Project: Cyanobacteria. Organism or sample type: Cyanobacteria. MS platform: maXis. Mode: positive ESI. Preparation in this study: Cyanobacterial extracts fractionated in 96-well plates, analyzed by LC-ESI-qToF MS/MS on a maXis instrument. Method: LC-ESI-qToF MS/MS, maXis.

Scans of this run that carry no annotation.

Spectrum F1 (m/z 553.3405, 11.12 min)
157.1156 -> 7; 279.1922 -> 7; 349.2005 -> 7; 384.7113 -> 7; 441.2113 -> 9; 465.2447 -> 8; 487.2700 -> 9; 497.2792 -> 100; 498.2850 -> 46; 499.2825 -> 8; 550.6288 -> 20; 551.1701 -> 7; 551.3550 -> 91; 551.6474 -> 8

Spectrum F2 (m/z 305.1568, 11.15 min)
125.8464 -> 3; 149.0250 -> 2; 151.1144 -> 2; 158.9646 -> 2; 213.9962 -> 2; 220.0062 -> 2; 267.2758 -> 2; 277.2057 -> 2; 282.7939 -> 2; 286.1877 -> 2; 296.9946 -> 2; 303.1100 -> 5; 303.1390 -> 11; 305.1588 -> 100

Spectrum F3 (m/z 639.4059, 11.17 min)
108.0821 -> 6; 163.1522 -> 8; 177.1104 -> 6; 226.9479 -> 11; 230.9323 -> 7; 271.1534 -> 7; 289.1887 -> 10; 345.8093 -> 6; 355.1875 -> 6; 432.9189 -> 6; 537.2646 -> 6; 569.3096 -> 8; 637.3914 -> 10; 639.4073 -> 100

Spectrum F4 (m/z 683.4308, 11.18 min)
169.0671 -> 8; 226.9511 -> 17; 265.9661 -> 10; 282.3221 -> 7; 341.0110 -> 9; 342.9948 -> 7; 355.0681 -> 7; 362.9311 -> 8; 420.9075 -> 7; 613.3350 -> 12; 617.3777 -> 8; 618.4711 -> 8; 681.3732 -> 8; 683.4309 -> 100

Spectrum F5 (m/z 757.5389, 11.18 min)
184.8856 -> 8; 201.1290 -> 8; 216.9321 -> 9; 226.9485 -> 16; 273.1679 -> 8; 325.2397 -> 8; 362.9174 -> 9; 499.0393 -> 8; 550.7587 -> 8; 604.3132 -> 9; 605.9052 -> 8; 639.7006 -> 9; 755.4528 -> 23; 757.5380 -> 100

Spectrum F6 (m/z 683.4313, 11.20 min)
158.9645 -> 12; 343.2159 -> 7; 362.9264 -> 8; 379.9008 -> 5; 429.0941 -> 10; 546.0884 -> 5; 613.3382 -> 12; 616.4136 -> 5; 628.9335 -> 5; 679.9191 -> 5; 680.4744 -> 10; 681.4971 -> 12; 681.5350 -> 8; 683.4359 -> 100

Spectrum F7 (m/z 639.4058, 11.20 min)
151.1559 -> 7; 158.9595 -> 9; 226.9501 -> 10; 258.2844 -> 5; 265.9639 -> 7; 283.2582 -> 7; 326.0728 -> 6; 362.9237 -> 5; 404.9493 -> 5; 481.2781 -> 6; 551.3332 -> 6; 569.3126 -> 9; 571.3019 -> 5; 639.4059 -> 100

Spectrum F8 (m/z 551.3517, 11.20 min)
199.0969 -> 18; 209.0378 -> 9; 226.9537 -> 9; 243.1222 -> 8; 247.1357 -> 8; 254.2794 -> 11; 270.3168 -> 9; 287.1454 -> 8; 308.3405 -> 8; 325.0601 -> 8; 469.9368 -> 14; 481.2614 -> 23; 508.3521 -> 9; 551.3559 -> 100

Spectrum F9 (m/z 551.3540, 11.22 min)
184.1072 -> 7; 217.0818 -> 9; 271.0964 -> 8; 282.3145 -> 11; 287.1505 -> 10; 287.1888 -> 7; 329.0449 -> 8; 384.8051 -> 8; 481.2613 -> 19; 482.2605 -> 10; 506.8416 -> 7; 529.9918 -> 7; 548.6454 -> 7; 551.3542 -> 100

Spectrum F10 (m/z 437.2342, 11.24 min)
145.1104 -> 7; 214.2513 -> 11; 226.9493 -> 5; 242.2867 -> 7; 249.2556 -> 6; 293.3295 -> 7; 352.8065 -> 6; 374.1977 -> 7; 406.2126 -> 5; 419.2275 -> 5; 422.3752 -> 5; 435.2863 -> 6; 435.3186 -> 6; 437.2368 -> 100

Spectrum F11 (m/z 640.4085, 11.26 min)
302.2520 -> 12; 411.1735 -> 11; 432.9172 -> 15; 440.1299 -> 12; 462.2850 -> 11; 504.9652 -> 11; 569.3181 -> 14; 570.3326 -> 23; 573.4850 -> 32; 637.3066 -> 14; 638.3997 -> 11; 638.6690 -> 17; 638.7152 -> 12; 640.4042 -> 100

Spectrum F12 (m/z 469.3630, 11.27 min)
129.9877 -> 4; 219.2633 -> 3; 225.2299 -> 3; 226.9533 -> 7; 252.8874 -> 3; 265.9619 -> 13; 266.9737 -> 5; 282.1387 -> 3; 336.8346 -> 3; 433.4167 -> 3; 467.2520 -> 4; 467.3773 -> 9; 467.5321 -> 3; 469.3649 -> 100

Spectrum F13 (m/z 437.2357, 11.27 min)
167.9100 -> 5; 172.1191 -> 7; 183.1311 -> 6; 217.1026 -> 6; 242.2825 -> 6; 301.1770 -> 5; 307.8067 -> 5; 347.2919 -> 5; 359.7752 -> 5; 431.0665 -> 5; 434.2927 -> 5; 435.2173 -> 6; 435.3611 -> 5; 437.2354 -> 100

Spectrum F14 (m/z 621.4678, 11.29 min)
138.0293 -> 7; 139.0363 -> 5; 149.0948 -> 4; 198.0485 -> 5; 211.0565 -> 6; 225.0803 -> 5; 226.9577 -> 4; 346.2741 -> 4; 407.2810 -> 9; 478.3701 -> 7; 603.4582 -> 7; 619.3979 -> 11; 619.4604 -> 6; 621.4695 -> 100

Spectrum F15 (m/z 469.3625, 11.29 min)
226.9504 -> 13; 259.1201 -> 8; 265.9616 -> 25; 270.2385 -> 8; 291.1857 -> 7; 462.8025 -> 7; 466.3100 -> 10; 466.4619 -> 9; 466.5091 -> 12; 466.8230 -> 7; 467.2015 -> 9; 467.3269 -> 11; 467.5429 -> 14; 469.3643 -> 100

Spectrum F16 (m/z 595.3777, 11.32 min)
184.8881 -> 13; 226.9495 -> 16; 282.3152 -> 9; 310.3110 -> 9; 369.2392 -> 8; 466.8739 -> 8; 513.2186 -> 8; 519.4913 -> 9; 525.2843 -> 27; 529.3266 -> 9; 592.4645 -> 11; 592.5820 -> 8; 593.4814 -> 8; 595.3809 -> 100

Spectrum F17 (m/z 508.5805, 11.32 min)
184.8989 -> 10; 232.1333 -> 10; 255.0606 -> 11; 256.1424 -> 9; 265.9658 -> 18; 303.0026 -> 10; 304.9805 -> 9; 441.3047 -> 13; 442.2943 -> 10; 464.2115 -> 10; 469.3410 -> 24; 470.3299 -> 13; 506.5611 -> 14; 508.5817 -> 100

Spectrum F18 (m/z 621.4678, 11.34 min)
207.1023 -> 8; 226.9497 -> 8; 294.1751 -> 6; 335.1449 -> 7; 389.2802 -> 6; 419.2473 -> 5; 420.8900 -> 7; 519.3654 -> 52; 520.3689 -> 22; 521.3784 -> 6; 619.3497 -> 6; 619.3879 -> 14; 619.5004 -> 12; 621.4700 -> 100

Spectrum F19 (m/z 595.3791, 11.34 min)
129.9858 -> 10; 158.9632 -> 16; 294.9385 -> 10; 294.9642 -> 16; 362.9238 -> 12; 388.8680 -> 8; 392.9407 -> 11; 525.2887 -> 24; 592.4610 -> 11; 593.3496 -> 10; 593.3892 -> 9; 593.4477 -> 12; 593.6710 -> 9; 595.3806 -> 100

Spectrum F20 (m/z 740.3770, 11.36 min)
226.9530 -> 6; 265.9615 -> 5; 362.9276 -> 6; 459.2132 -> 6; 469.9230 -> 8; 559.2704 -> 39; 560.2737 -> 14; 561.2794 -> 5; 587.2659 -> 9; 588.2639 -> 4; 619.2927 -> 100; 620.2952 -> 33; 621.2978 -> 11

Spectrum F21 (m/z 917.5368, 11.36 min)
226.9521 -> 100; 453.5214 -> 31; 495.5668 -> 43; 496.5689 -> 37; 522.5880 -> 37; 591.2538 -> 39; 773.4169 -> 27; 789.9838 -> 28; 882.5338 -> 31; 885.5186 -> 79; 886.5160 -> 30; 887.5159 -> 30; 888.5352 -> 26; 917.5336 -> 99

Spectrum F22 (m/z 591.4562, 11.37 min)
166.0890 -> 43; 173.0783 -> 49; 263.1663 -> 31; 352.9055 -> 32; 398.8336 -> 33; 456.8297 -> 33; 492.5787 -> 29; 522.5545 -> 33; 525.1875 -> 35; 525.2871 -> 40; 526.2763 -> 50; 588.3813 -> 33; 589.3917 -> 63; 591.4572 -> 100

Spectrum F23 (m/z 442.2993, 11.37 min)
158.9623 -> 34; 226.9572 -> 32; 231.2129 -> 30; 261.9731 -> 28; 306.1781 -> 29; 359.2883 -> 32; 399.3714 -> 37; 406.7262 -> 34; 411.2179 -> 32; 439.2335 -> 31; 440.2510 -> 32; 440.2969 -> 36; 440.5065 -> 40; 442.3009 -> 100

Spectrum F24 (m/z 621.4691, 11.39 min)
138.8734 -> 7; 207.0994 -> 19; 263.1250 -> 18; 282.3077 -> 7; 352.9051 -> 8; 411.8193 -> 7; 519.3654 -> 50; 520.3658 -> 20; 556.7540 -> 9; 573.3593 -> 9; 619.3716 -> 8; 619.4089 -> 14; 619.4828 -> 13; 621.4665 -> 100

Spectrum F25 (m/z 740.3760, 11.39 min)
129.9950 -> 12; 200.9528 -> 20; 226.9520 -> 61; 459.2260 -> 12; 469.9253 -> 13; 485.2440 -> 12; 559.2698 -> 78; 560.2720 -> 24; 561.2775 -> 14; 566.8917 -> 12; 587.2662 -> 28; 619.2893 -> 100; 620.2922 -> 38; 737.4996 -> 12

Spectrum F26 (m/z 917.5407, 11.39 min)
226.9501 -> 32; 243.9352 -> 23; 266.9605 -> 28; 362.9226 -> 37; 494.5715 -> 22; 494.5786 -> 57; 495.5687 -> 100; 519.2413 -> 27; 520.2438 -> 24; 709.8172 -> 22; 770.8725 -> 22; 885.5189 -> 43; 899.5336 -> 22; 917.5421 -> 100

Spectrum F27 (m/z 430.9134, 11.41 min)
124.0777 -> 5; 158.9623 -> 30; 226.9524 -> 100; 227.9574 -> 7; 294.9354 -> 6; 362.9307 -> 11; 363.2106 -> 5; 365.0982 -> 4; 415.2509 -> 5; 429.2736 -> 10; 429.3162 -> 32

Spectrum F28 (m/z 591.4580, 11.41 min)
158.9671 -> 21; 173.0811 -> 24; 174.0854 -> 19; 184.8940 -> 20; 257.1121 -> 34; 388.8525 -> 34; 521.2991 -> 22; 525.2903 -> 53; 547.2662 -> 22; 573.3890 -> 39; 588.3491 -> 23; 588.4288 -> 24; 589.4338 -> 37; 591.4586 -> 100

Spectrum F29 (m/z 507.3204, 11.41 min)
226.2672 -> 13; 241.1991 -> 13; 256.3053 -> 23; 301.1283 -> 11; 336.9329 -> 11; 422.2317 -> 11; 437.2411 -> 38; 438.1776 -> 13; 438.2401 -> 11; 441.2949 -> 13; 505.2932 -> 13; 505.3785 -> 13; 505.4847 -> 11; 507.3255 -> 100

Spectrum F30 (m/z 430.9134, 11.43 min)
90.9766 -> 5; 156.9884 -> 5; 158.9618 -> 17; 165.1208 -> 6; 176.1133 -> 5; 191.1128 -> 6; 226.9530 -> 100; 294.9366 -> 7; 415.2462 -> 6; 428.2348 -> 6; 428.3596 -> 9; 429.2444 -> 7; 429.2776 -> 10; 429.3157 -> 31

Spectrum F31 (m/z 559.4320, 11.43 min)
136.1103 -> 3; 138.1356 -> 3; 215.0836 -> 3; 228.9546 -> 3; 279.1924 -> 5; 280.1995 -> 5; 296.9433 -> 3; 391.1557 -> 3; 429.4972 -> 3; 441.3136 -> 3; 490.2752 -> 3; 509.1337 -> 3; 557.4396 -> 3; 559.4339 -> 100

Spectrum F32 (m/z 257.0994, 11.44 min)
147.1167 -> 8; 156.1069 -> 8; 189.0959 -> 8; 190.8982 -> 7; 255.1818 -> 7; 257.1004 -> 100

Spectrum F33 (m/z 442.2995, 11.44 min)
105.0681 -> 30; 262.1404 -> 32; 262.7046 -> 34; 315.0167 -> 28; 338.2713 -> 30; 374.1782 -> 28; 387.2020 -> 32; 399.3700 -> 30; 406.2122 -> 34; 438.8903 -> 43; 439.2201 -> 30; 439.5040 -> 48; 440.2617 -> 70; 442.3021 -> 100

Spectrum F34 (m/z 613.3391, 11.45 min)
149.1368 -> 9; 226.9533 -> 9; 228.1392 -> 9; 350.7531 -> 9; 390.2627 -> 10; 412.3403 -> 9; 526.9811 -> 9; 566.9152 -> 9; 596.5400 -> 9; 610.3928 -> 19; 610.6956 -> 9; 611.3406 -> 14; 611.4348 -> 9; 613.3392 -> 100

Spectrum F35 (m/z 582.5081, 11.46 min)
133.0993 -> 12; 226.9526 -> 17; 245.2291 -> 15; 281.2407 -> 22; 327.2300 -> 13; 379.9175 -> 13; 493.5399 -> 13; 505.4236 -> 34; 506.4241 -> 29; 507.4262 -> 15; 579.6112 -> 13; 580.3549 -> 30; 580.6387 -> 15; 582.5109 -> 100

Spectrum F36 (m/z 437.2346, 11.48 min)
191.1237 -> 6; 228.1992 -> 6; 286.3157 -> 5; 288.2891 -> 5; 298.9219 -> 5; 317.2104 -> 7; 331.1708 -> 5; 371.1697 -> 5; 395.9566 -> 6; 423.8648 -> 6; 434.2860 -> 7; 435.2144 -> 9; 435.3793 -> 8; 437.2372 -> 100

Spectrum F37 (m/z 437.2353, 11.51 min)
155.0667 -> 7; 184.8856 -> 10; 242.9299 -> 7; 270.0879 -> 6; 295.9768 -> 6; 320.8636 -> 9; 321.0609 -> 6; 410.6808 -> 6; 434.2837 -> 9; 435.2219 -> 7; 435.3116 -> 6; 435.3574 -> 9; 435.3927 -> 7; 437.2359 -> 100

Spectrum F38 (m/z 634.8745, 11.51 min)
158.9647 -> 55; 226.9504 -> 100; 326.2418 -> 9; 362.9245 -> 33; 363.9320 -> 20; 427.1985 -> 10; 430.9146 -> 74; 469.9315 -> 10; 498.8929 -> 11; 510.5894 -> 10; 569.3215 -> 12; 587.3781 -> 9; 598.3931 -> 10; 632.4814 -> 13

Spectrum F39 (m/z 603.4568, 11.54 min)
78.9054 -> 7; 165.0184 -> 7; 226.9517 -> 9; 265.9578 -> 10; 285.2928 -> 7; 333.9510 -> 8; 347.2262 -> 9; 352.3165 -> 7; 377.2836 -> 7; 407.1855 -> 7; 419.2473 -> 7; 600.8884 -> 7; 601.3538 -> 7; 603.4557 -> 100

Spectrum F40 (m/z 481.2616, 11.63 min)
226.9475 -> 8; 230.0643 -> 6; 254.2776 -> 7; 297.1527 -> 5; 321.8820 -> 5; 347.1581 -> 6; 412.2274 -> 6; 435.3785 -> 5; 441.2907 -> 16; 442.3086 -> 6; 443.3255 -> 6; 479.1417 -> 7; 479.4031 -> 6; 481.2611 -> 100

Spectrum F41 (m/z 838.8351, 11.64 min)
158.9659 -> 21; 173.0784 -> 100; 174.0824 -> 21; 226.9510 -> 73; 362.9276 -> 11; 430.9193 -> 16; 498.9027 -> 15; 566.8906 -> 18; 634.8769 -> 13; 685.4316 -> 13; 686.4403 -> 11; 702.8699 -> 21; 770.8474 -> 10; 838.8400 -> 13

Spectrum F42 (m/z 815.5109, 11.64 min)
135.1045 -> 5; 150.1284 -> 100; 151.1295 -> 23; 158.1552 -> 4; 158.9667 -> 5; 226.9488 -> 16; 336.9307 -> 6; 430.9162 -> 7; 485.7952 -> 4; 682.7722 -> 5; 685.4300 -> 13; 812.5583 -> 4; 813.7128 -> 6; 815.5129 -> 37

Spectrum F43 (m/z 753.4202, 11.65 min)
94.0651 -> 21; 226.9482 -> 9; 368.0400 -> 7; 419.2449 -> 11; 420.2686 -> 9; 447.8964 -> 8; 619.5114 -> 7; 663.4438 -> 9; 685.4363 -> 100; 686.4365 -> 76; 687.4388 -> 15; 751.4832 -> 12; 751.5234 -> 7; 753.4243 -> 18

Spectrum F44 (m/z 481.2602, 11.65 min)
113.1327 -> 7; 132.0704 -> 7; 177.1105 -> 7; 284.1680 -> 7; 289.7273 -> 8; 303.0690 -> 7; 315.1651 -> 7; 358.1271 -> 7; 415.0364 -> 7; 428.3679 -> 7; 441.2986 -> 9; 442.2992 -> 7; 474.2964 -> 7; 481.2625 -> 100

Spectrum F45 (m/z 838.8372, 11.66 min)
173.0793 -> 100; 174.0826 -> 15; 176.1495 -> 10; 226.9499 -> 38; 294.9409 -> 7; 362.9246 -> 7; 401.9341 -> 7; 430.9165 -> 10; 434.8968 -> 8; 566.8808 -> 17; 634.8851 -> 9; 685.4310 -> 9; 702.8614 -> 12; 770.8611 -> 10

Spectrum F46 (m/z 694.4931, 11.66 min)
226.9554 -> 13; 265.9696 -> 25; 362.6977 -> 14; 439.2061 -> 16; 440.1987 -> 12; 495.2654 -> 100; 496.2751 -> 29; 551.3323 -> 43; 607.3939 -> 16; 663.4572 -> 97; 664.4561 -> 36; 665.4600 -> 24; 691.4437 -> 11; 691.5047 -> 15

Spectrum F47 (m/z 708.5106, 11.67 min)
439.2027 -> 18; 440.2058 -> 5; 495.2663 -> 87; 496.2692 -> 25; 497.2719 -> 5; 551.3287 -> 38; 552.3310 -> 17; 607.3914 -> 15; 608.3904 -> 7; 663.4536 -> 88; 664.4565 -> 42; 665.4613 -> 8; 708.5117 -> 100

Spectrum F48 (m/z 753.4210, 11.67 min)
94.0653 -> 9; 226.9532 -> 4; 362.9284 -> 6; 430.9168 -> 5; 495.2656 -> 5; 527.4833 -> 4; 609.4022 -> 5; 685.4359 -> 100; 686.4368 -> 39; 687.4389 -> 13; 711.3676 -> 4; 753.4197 -> 14

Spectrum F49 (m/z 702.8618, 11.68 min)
90.9784 -> 15; 158.9647 -> 27; 226.9530 -> 83; 362.9304 -> 22; 430.9071 -> 95; 439.2066 -> 29; 495.2673 -> 100; 498.9052 -> 23; 551.3254 -> 57; 566.8873 -> 18; 607.3930 -> 13; 663.4531 -> 85; 700.3958 -> 12; 702.8620 -> 13

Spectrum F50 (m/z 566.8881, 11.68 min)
158.9655 -> 38; 226.9514 -> 100; 249.1673 -> 11; 268.3179 -> 11; 294.9433 -> 19; 362.9271 -> 73; 363.9226 -> 15; 430.9170 -> 36; 432.9166 -> 14; 529.3161 -> 13; 530.7933 -> 11; 564.2546 -> 11; 565.2756 -> 15; 565.3481 -> 40

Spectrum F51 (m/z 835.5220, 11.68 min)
158.9670 -> 5; 173.0788 -> 100; 174.0819 -> 11; 226.9515 -> 31; 430.9104 -> 6; 566.8873 -> 10; 702.8665 -> 6; 835.5265 -> 5

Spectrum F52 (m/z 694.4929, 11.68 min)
130.9906 -> 8; 226.9567 -> 10; 362.1811 -> 23; 386.8649 -> 8; 439.2090 -> 16; 495.2640 -> 100; 496.2657 -> 19; 515.9188 -> 8; 551.3311 -> 23; 607.3812 -> 12; 663.4549 -> 49; 664.4587 -> 24; 665.4712 -> 17; 694.4894 -> 27

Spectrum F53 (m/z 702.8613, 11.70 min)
158.9620 -> 43; 226.9512 -> 47; 362.9239 -> 29; 430.9150 -> 59; 431.9196 -> 13; 439.2056 -> 25; 495.2655 -> 100; 498.8998 -> 26; 551.3287 -> 40; 566.8897 -> 19; 567.8866 -> 12; 607.3983 -> 14; 663.4568 -> 67; 699.3873 -> 11

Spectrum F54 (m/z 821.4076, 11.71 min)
130.1265 -> 9; 156.1416 -> 9; 158.1575 -> 9; 158.9632 -> 8; 160.1104 -> 8; 162.1328 -> 14; 198.0446 -> 8; 226.9534 -> 20; 227.9527 -> 8; 363.9276 -> 8; 492.3041 -> 8; 685.4333 -> 100; 686.4424 -> 41; 687.4277 -> 11

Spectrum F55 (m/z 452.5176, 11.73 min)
191.1732 -> 8; 197.9662 -> 9; 228.2692 -> 8; 247.9718 -> 7; 258.2845 -> 7; 369.6719 -> 11; 383.2097 -> 8; 394.2792 -> 8; 449.1943 -> 9; 449.7723 -> 9; 450.2072 -> 8; 450.2436 -> 7; 450.7606 -> 16; 452.5198 -> 100

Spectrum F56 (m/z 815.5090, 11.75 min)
57.9242 -> 9; 150.1268 -> 61; 151.1306 -> 16; 156.1381 -> 11; 226.9511 -> 21; 265.9593 -> 10; 300.9727 -> 12; 362.9221 -> 16; 422.8900 -> 11; 541.9106 -> 9; 634.9172 -> 10; 702.8607 -> 9; 812.8154 -> 10; 815.5131 -> 100

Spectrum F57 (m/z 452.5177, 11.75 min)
122.0948 -> 9; 129.9903 -> 7; 147.0779 -> 6; 175.0188 -> 6; 317.1004 -> 8; 337.1555 -> 7; 365.1436 -> 7; 386.9745 -> 7; 393.2050 -> 6; 450.2831 -> 6; 450.4020 -> 7; 452.5182 -> 100

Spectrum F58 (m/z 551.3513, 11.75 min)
129.9880 -> 15; 171.0629 -> 7; 243.9438 -> 7; 254.2509 -> 7; 254.2826 -> 8; 262.1273 -> 7; 451.2296 -> 6; 481.2584 -> 12; 482.2581 -> 12; 508.5444 -> 40; 509.5609 -> 10; 548.4769 -> 9; 549.3398 -> 7; 551.3542 -> 100

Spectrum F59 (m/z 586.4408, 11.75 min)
226.9543 -> 9; 255.0290 -> 8; 307.1639 -> 8; 360.2549 -> 17; 361.2526 -> 21; 379.9410 -> 7; 380.0060 -> 9; 447.9028 -> 9; 509.5599 -> 7; 583.3400 -> 7; 584.3719 -> 11; 584.4538 -> 12; 584.8791 -> 7; 586.4412 -> 100

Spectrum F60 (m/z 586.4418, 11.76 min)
200.9512 -> 3; 226.9524 -> 6; 243.1160 -> 3; 250.9549 -> 4; 315.1471 -> 3; 360.2507 -> 12; 361.2616 -> 4; 447.9072 -> 3; 551.3203 -> 3; 583.3430 -> 8; 583.6312 -> 4; 584.3174 -> 4; 584.3782 -> 6; 586.4419 -> 100

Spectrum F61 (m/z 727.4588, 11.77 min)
685.4340 -> 100; 686.4395 -> 41; 687.4407 -> 12; 727.4617 -> 24

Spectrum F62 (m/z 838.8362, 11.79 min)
158.9642 -> 15; 173.0764 -> 15; 226.9524 -> 100; 227.9521 -> 14; 265.9616 -> 11; 294.9379 -> 11; 362.9252 -> 28; 430.9147 -> 31; 498.9018 -> 18; 566.8892 -> 33; 634.8818 -> 12; 702.8580 -> 45; 770.8521 -> 12; 771.4839 -> 14

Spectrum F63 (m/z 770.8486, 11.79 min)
108.0804 -> 20; 158.9629 -> 20; 169.1162 -> 12; 226.9516 -> 100; 227.9563 -> 11; 228.9535 -> 15; 362.9265 -> 21; 430.9103 -> 30; 498.9005 -> 39; 498.9531 -> 13; 566.8918 -> 23; 567.8925 -> 14; 634.8710 -> 13; 770.8508 -> 14

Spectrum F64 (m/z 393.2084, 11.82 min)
144.1360 -> 8; 158.9623 -> 4; 226.9575 -> 5; 261.9533 -> 5; 317.1748 -> 4; 326.2777 -> 6; 327.2239 -> 3; 339.1391 -> 4; 391.1900 -> 3; 391.2809 -> 4; 393.2108 -> 100

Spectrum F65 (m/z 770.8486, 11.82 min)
108.0786 -> 34; 158.9677 -> 27; 226.9528 -> 100; 252.2808 -> 13; 265.9684 -> 15; 337.1372 -> 17; 362.9272 -> 23; 430.9137 -> 40; 498.8987 -> 59; 499.9210 -> 15; 566.8923 -> 42; 567.9078 -> 21; 634.8750 -> 33; 767.5502 -> 16

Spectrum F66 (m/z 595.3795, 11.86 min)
158.9657 -> 12; 226.9505 -> 24; 252.8723 -> 15; 337.2870 -> 9; 362.9314 -> 14; 492.5500 -> 13; 510.5487 -> 13; 525.2810 -> 26; 538.5862 -> 12; 563.8433 -> 10; 593.3209 -> 12; 593.3923 -> 12; 593.4679 -> 22; 595.3815 -> 100

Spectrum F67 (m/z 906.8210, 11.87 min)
158.9674 -> 15; 226.9518 -> 100; 228.9544 -> 14; 265.9646 -> 18; 362.9235 -> 30; 430.9170 -> 18; 498.9027 -> 15; 566.8955 -> 16; 634.8764 -> 12; 702.8627 -> 17; 770.8520 -> 24; 902.7391 -> 11; 903.5699 -> 18; 904.5730 -> 12

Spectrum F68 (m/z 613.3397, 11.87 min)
108.0829 -> 16; 216.9232 -> 12; 226.9485 -> 14; 243.9359 -> 10; 283.2600 -> 10; 292.2222 -> 10; 305.0120 -> 10; 425.1645 -> 10; 546.7350 -> 9; 609.6650 -> 20; 610.4048 -> 19; 611.4052 -> 16; 611.6790 -> 14; 613.3417 -> 100

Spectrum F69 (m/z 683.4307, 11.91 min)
192.1487 -> 5; 210.9501 -> 5; 226.9467 -> 18; 274.1590 -> 6; 317.9269 -> 6; 320.9541 -> 5; 378.9013 -> 7; 389.0369 -> 6; 520.3907 -> 6; 520.5723 -> 6; 557.5806 -> 6; 617.4175 -> 6; 664.4609 -> 8; 683.4349 -> 100

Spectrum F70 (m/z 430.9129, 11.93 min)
129.9858 -> 5; 158.9643 -> 37; 226.9531 -> 100; 361.2333 -> 5; 362.9280 -> 9; 363.2561 -> 4; 397.2329 -> 4; 415.2532 -> 5; 428.2359 -> 5; 429.2145 -> 6; 429.3196 -> 17

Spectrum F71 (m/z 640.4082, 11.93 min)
176.0208 -> 12; 199.1024 -> 12; 214.1272 -> 12; 226.9536 -> 26; 265.9599 -> 11; 371.1642 -> 11; 452.2154 -> 11; 569.3142 -> 20; 570.3049 -> 15; 573.3160 -> 11; 581.0093 -> 11; 597.3470 -> 12; 637.4993 -> 19; 640.4102 -> 100

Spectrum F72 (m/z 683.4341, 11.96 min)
162.8881 -> 5; 226.9572 -> 7; 371.1930 -> 5; 409.9394 -> 5; 495.2900 -> 6; 498.9065 -> 5; 612.4431 -> 5; 613.3369 -> 10; 619.4423 -> 5; 656.3696 -> 5; 680.6884 -> 5; 681.3840 -> 7; 681.5246 -> 7; 683.4333 -> 100

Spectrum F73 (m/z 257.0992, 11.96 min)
157.0434 -> 7; 185.0466 -> 8; 185.1240 -> 7; 197.1104 -> 6; 199.1049 -> 8; 199.1246 -> 6; 200.9769 -> 5; 242.1398 -> 7; 255.1857 -> 9; 257.1008 -> 100

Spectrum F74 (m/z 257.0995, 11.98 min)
120.9890 -> 8; 135.0905 -> 5; 169.0775 -> 7; 189.0876 -> 6; 255.1245 -> 8; 255.1499 -> 5; 255.1785 -> 6; 257.0984 -> 100

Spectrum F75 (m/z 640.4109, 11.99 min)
108.0830 -> 16; 122.0927 -> 26; 162.9057 -> 15; 184.1098 -> 16; 226.9502 -> 39; 265.9597 -> 22; 310.8691 -> 13; 376.3254 -> 13; 569.3104 -> 37; 570.3219 -> 23; 637.4981 -> 22; 638.3953 -> 18; 638.4988 -> 17; 640.4104 -> 100

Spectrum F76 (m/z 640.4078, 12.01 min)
162.9083 -> 11; 226.9509 -> 16; 283.2575 -> 10; 291.1925 -> 9; 469.9372 -> 9; 553.2997 -> 10; 569.3119 -> 11; 570.3137 -> 17; 637.3856 -> 9; 637.4537 -> 23; 637.5039 -> 19; 638.3223 -> 10; 638.4964 -> 19; 640.4090 -> 100

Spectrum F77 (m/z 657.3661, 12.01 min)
136.0360 -> 8; 141.1270 -> 9; 148.1129 -> 9; 157.0807 -> 11; 218.1357 -> 9; 253.9148 -> 11; 352.9033 -> 9; 401.9793 -> 14; 450.9932 -> 9; 524.8358 -> 10; 525.2873 -> 10; 571.2783 -> 9; 654.4991 -> 9; 657.3674 -> 100

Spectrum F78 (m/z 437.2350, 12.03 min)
155.0839 -> 4; 210.2452 -> 5; 231.0551 -> 4; 238.1485 -> 4; 252.8732 -> 6; 254.2921 -> 4; 265.9692 -> 5; 339.8210 -> 3; 369.1514 -> 4; 371.1694 -> 4; 393.2131 -> 4; 434.2849 -> 8; 435.3584 -> 6; 437.2347 -> 100

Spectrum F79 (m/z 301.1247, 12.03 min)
48.9621 -> 6; 152.9450 -> 6; 173.0783 -> 5; 177.1155 -> 6; 184.8885 -> 6; 216.1764 -> 6; 240.0997 -> 5; 283.1737 -> 5; 284.1822 -> 5; 299.0628 -> 5; 299.1075 -> 5; 299.1454 -> 11; 299.1798 -> 6; 301.1263 -> 100

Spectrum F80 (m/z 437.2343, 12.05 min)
135.0002 -> 6; 149.0273 -> 7; 184.8869 -> 6; 317.2101 -> 6; 338.6553 -> 6; 366.1176 -> 5; 369.2508 -> 5; 399.2104 -> 5; 434.2198 -> 7; 434.2911 -> 9; 435.2159 -> 5; 435.2878 -> 5; 435.3660 -> 11; 437.2337 -> 100

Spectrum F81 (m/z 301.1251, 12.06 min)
177.1129 -> 9; 180.9716 -> 5; 184.8909 -> 7; 215.0512 -> 5; 230.1333 -> 6; 259.1582 -> 5; 283.1703 -> 4; 299.1105 -> 5; 299.1771 -> 4; 299.2162 -> 12; 301.1258 -> 100

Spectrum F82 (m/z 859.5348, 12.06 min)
226.9512 -> 45; 265.9626 -> 11; 294.9400 -> 11; 362.9292 -> 13; 401.9390 -> 12; 441.3014 -> 13; 452.5239 -> 14; 523.6094 -> 13; 605.9038 -> 17; 719.8774 -> 12; 791.6594 -> 11; 856.5883 -> 14; 856.7010 -> 12; 859.5342 -> 100

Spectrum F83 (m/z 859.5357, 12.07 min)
226.9512 -> 38; 235.1270 -> 9; 243.9362 -> 14; 257.1006 -> 11; 272.1985 -> 9; 362.9264 -> 13; 379.9248 -> 11; 430.9094 -> 15; 466.5388 -> 12; 494.5586 -> 11; 538.9103 -> 11; 566.8962 -> 12; 855.7440 -> 13; 859.5411 -> 100

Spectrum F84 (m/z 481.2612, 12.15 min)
136.8497 -> 7; 149.0177 -> 6; 247.1608 -> 6; 254.2804 -> 14; 255.0450 -> 6; 293.1826 -> 7; 439.3864 -> 6; 441.2990 -> 13; 442.3156 -> 7; 478.2384 -> 11; 478.2747 -> 6; 478.3037 -> 7; 479.1761 -> 7; 481.2623 -> 100

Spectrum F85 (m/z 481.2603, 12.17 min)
175.0608 -> 5; 210.1182 -> 6; 226.2553 -> 5; 254.1525 -> 5; 254.2819 -> 11; 258.2753 -> 8; 332.0912 -> 5; 343.2158 -> 5; 441.2976 -> 10; 464.5118 -> 7; 478.2265 -> 9; 479.2474 -> 8; 479.4971 -> 5; 481.2613 -> 100

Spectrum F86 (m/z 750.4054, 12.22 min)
158.9618 -> 12; 209.1296 -> 5; 226.9524 -> 16; 613.1312 -> 5; 653.3151 -> 6; 693.3642 -> 6; 695.3443 -> 9; 709.3769 -> 100; 710.3813 -> 51; 711.3802 -> 92; 712.3817 -> 31; 713.3832 -> 11; 746.8440 -> 11; 747.8407 -> 8

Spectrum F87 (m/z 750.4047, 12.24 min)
693.3486 -> 5; 695.3457 -> 4; 709.3803 -> 100; 710.3837 -> 51; 711.3806 -> 45; 712.3829 -> 20; 713.3806 -> 5; 746.8358 -> 5; 747.8497 -> 7

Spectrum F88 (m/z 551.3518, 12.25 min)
157.0857 -> 8; 177.1104 -> 9; 229.0570 -> 9; 254.2828 -> 14; 256.2575 -> 9; 276.1630 -> 9; 290.1847 -> 8; 303.1417 -> 8; 309.1906 -> 8; 481.2625 -> 15; 503.2632 -> 8; 519.5510 -> 8; 534.5649 -> 12; 551.3539 -> 100

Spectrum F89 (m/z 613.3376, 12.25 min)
227.9588 -> 11; 254.2796 -> 14; 296.3297 -> 8; 331.1673 -> 10; 340.0049 -> 9; 358.2701 -> 9; 456.5045 -> 9; 515.3407 -> 9; 525.2690 -> 9; 543.3482 -> 10; 609.6699 -> 14; 611.3286 -> 9; 611.6450 -> 11; 613.3387 -> 100

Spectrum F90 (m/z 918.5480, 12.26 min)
226.9525 -> 69; 265.9627 -> 35; 362.9394 -> 29; 466.5430 -> 100; 467.5348 -> 69; 468.5426 -> 23; 498.9027 -> 33; 518.0279 -> 24; 533.2772 -> 29; 564.2786 -> 33; 592.3038 -> 31; 885.5549 -> 65; 887.5351 -> 29; 918.5575 -> 67

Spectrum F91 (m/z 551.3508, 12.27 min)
111.0424 -> 9; 136.0732 -> 9; 158.9659 -> 7; 254.2830 -> 9; 255.2949 -> 8; 315.9110 -> 8; 463.2780 -> 8; 474.4610 -> 10; 481.2618 -> 19; 482.2729 -> 13; 503.2488 -> 8; 548.8737 -> 8; 549.3530 -> 14; 551.3510 -> 100
